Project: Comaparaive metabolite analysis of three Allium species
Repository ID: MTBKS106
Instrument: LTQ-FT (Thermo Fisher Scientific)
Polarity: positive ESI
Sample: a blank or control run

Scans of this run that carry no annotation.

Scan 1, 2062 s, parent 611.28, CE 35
- High: 397.34; 398.27; 448.25; 449.22; 578.24
- Mid: 195.11; 366.23; 368.27; 369.23; 399.26; 437.18; 450.31; 579.29; 593.12

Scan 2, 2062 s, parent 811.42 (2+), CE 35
- High: 680.08; 736.34; 737.08; 788.10; 1164.55
- Mid: 666.03; 681.07; 722.66; 728.09; 793.65; 801.71; 1065.54; 1165.54; 1221.52

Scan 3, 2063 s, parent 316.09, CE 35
- High: 260.87; 270.26; 273.18; 278.97; 287.73; 297.25; 298.21; 301.16
- Mid: 123.04; 173.33; 246.36; 255.07; 303.27; 308.76

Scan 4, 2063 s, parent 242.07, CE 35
- High: 165.82; 200.84; 204.11; 221.82; 224.26; 232.99
- Mid: 168.18; 198.10; 207.32; 209.77; 214.13; 223.52; 225.07; 234.76

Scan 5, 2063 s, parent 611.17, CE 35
- High: 397.25; 398.20; 448.16; 449.18; 578.22
- Mid: 195.05; 196.17; 366.20; 369.19; 399.23; 437.10; 450.30; 579.21; 593.22

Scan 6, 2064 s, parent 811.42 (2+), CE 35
- High: 680.10; 736.58
- Mid: 665.87; 666.50; 681.01; 722.65; 727.77; 737.48; 788.08; 801.68; 1065.54; 1164.53; 1165.55; 1221.54

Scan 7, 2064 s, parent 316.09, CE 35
- High: 204.86; 254.34; 261.09; 271.96; 273.23; 274.79; 279.22; 287.52; 288.24; 297.27; 298.29; 300.10; 301.07; 305.36

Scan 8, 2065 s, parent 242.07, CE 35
- High: 129.23; 157.07; 158.19; 172.30; 196.31; 198.02; 200.03; 200.95; 204.07; 207.16; 221.39; 224.12; 233.06; 234.39

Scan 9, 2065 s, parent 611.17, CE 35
- High: 397.29; 398.27; 448.21; 449.23; 578.25
- Mid: 195.22; 366.26; 368.23; 369.24; 399.36; 436.28; 437.24; 450.28; 593.13

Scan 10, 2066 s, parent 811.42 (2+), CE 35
- High: 680.11; 736.59
- Mid: 665.88; 666.57; 681.09; 722.35; 723.14; 737.57; 787.84; 788.58; 801.86; 1065.46; 1164.56; 1165.55

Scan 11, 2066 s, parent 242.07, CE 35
- High: 157.24; 200.88; 204.09; 205.29; 206.16; 207.07; 210.08; 213.99; 221.11; 222.18; 223.27; 224.13; 232.62; 234.13

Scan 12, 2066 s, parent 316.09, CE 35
- High: 203.15; 261.03; 272.96; 286.06; 297.11; 298.07; 299.27; 300.10; 300.96; 307.06; 308.23; 311.13
- Mid: 274.07; 304.07

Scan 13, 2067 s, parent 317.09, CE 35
- High: 260.91; 270.96; 272.91; 275.98; 288.68; 294.02; 298.37; 299.25; 300.97; 309.24
- Mid: 222.95; 274.07; 279.05; 305.83

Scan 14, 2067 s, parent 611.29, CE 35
- High: 397.23; 398.22; 448.20; 449.20; 578.31
- Mid: 195.10; 366.21; 369.15; 399.29; 436.21; 437.14; 450.32; 579.29; 593.17

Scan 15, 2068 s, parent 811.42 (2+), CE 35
- High: 680.07; 736.62
- Mid: 665.78; 666.48; 681.03; 722.40; 723.03; 737.58; 787.89; 788.54; 1065.48; 1164.58; 1165.49; 1221.61

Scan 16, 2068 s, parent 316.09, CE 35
- High: 259.95; 261.11; 273.03; 274.97; 287.88; 297.36; 298.45; 300.02; 306.58; 308.14
- Mid: 255.27; 271.44; 278.94; 301.34

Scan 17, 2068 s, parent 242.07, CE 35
- High: 130.26; 167.90; 182.05; 188.34; 200.82; 205.99; 210.05; 214.17; 220.94; 224.04; 229.87
- Mid: 186.25; 203.93; 208.90

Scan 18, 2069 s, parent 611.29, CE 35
- High: 397.26; 398.25; 448.25; 449.20; 578.24
- Mid: 195.08; 366.24; 369.15; 399.22; 436.14; 437.18; 450.23; 579.23; 593.12

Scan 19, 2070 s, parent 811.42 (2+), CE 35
- High: 680.09; 736.60
- Mid: 665.98; 680.98; 722.67; 737.53; 788.04; 789.11; 793.14; 801.77; 1065.47; 1164.56; 1165.55; 1221.59

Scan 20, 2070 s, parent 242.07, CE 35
- High: 200.89; 204.13; 206.12; 221.05; 221.90; 223.95; 233.23
- Mid: 88.11; 196.89; 205.25; 214.16; 223.22; 230.46; 234.59

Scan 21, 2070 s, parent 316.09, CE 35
- High: 252.25; 259.84; 261.04; 270.11; 273.28; 274.48; 275.12; 278.85; 280.28; 292.70; 294.01; 297.18; 298.13; 308.23

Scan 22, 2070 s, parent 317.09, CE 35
- High: 247.44; 261.04; 271.23; 273.04; 273.91; 276.03; 284.77; 298.26; 299.27; 301.06; 302.78; 307.65; 308.96; 309.74

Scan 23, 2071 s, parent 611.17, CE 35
- High: 397.31; 398.26; 448.24; 449.26; 578.30
- Mid: 195.07; 366.24; 369.18; 399.25; 436.20; 437.24; 450.29; 579.29; 593.20

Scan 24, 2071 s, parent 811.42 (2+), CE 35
- High: 680.14; 736.30; 737.02; 788.18; 1164.54
- Mid: 666.04; 681.08; 722.69; 793.60; 801.74; 1065.50; 1066.51; 1165.57; 1221.53

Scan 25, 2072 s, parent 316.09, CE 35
- High: 257.20; 260.93; 270.03; 273.08; 279.04; 287.39; 297.25; 298.10; 301.04; 308.28
- Mid: 275.13; 288.18; 300.06; 306.67

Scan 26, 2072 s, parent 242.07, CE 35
- High: 198.10; 200.94; 204.09; 205.98; 221.79; 224.25
- Mid: 140.37; 185.22; 209.39; 210.18; 213.03; 218.96; 223.37; 225.21

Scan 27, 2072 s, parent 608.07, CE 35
- High: 395.21; 441.93; 589.97; 592.01
- Mid: 349.91; 353.02; 363.29; 367.78; 396.26; 426.98; 516.11; 561.03; 576.00; 577.09

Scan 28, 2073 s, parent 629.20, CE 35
- High: 355.11; 356.05; 370.86; 372.06; 445.91; 548.96; 573.38; 592.85; 593.67; 611.35; 614.12
- Mid: 543.27; 567.84; 583.49

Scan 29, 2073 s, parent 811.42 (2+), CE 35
- High: 679.86; 680.58; 736.39; 737.05; 788.09; 1164.59
- Mid: 666.01; 722.67; 789.13; 793.64; 1065.51; 1165.52; 1221.53; 1222.61

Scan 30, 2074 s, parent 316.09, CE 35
- High: 261.15; 273.13; 287.42; 288.41; 292.74; 297.49; 298.40; 300.29
- Mid: 178.16; 251.99; 269.36; 270.22; 272.15; 280.01
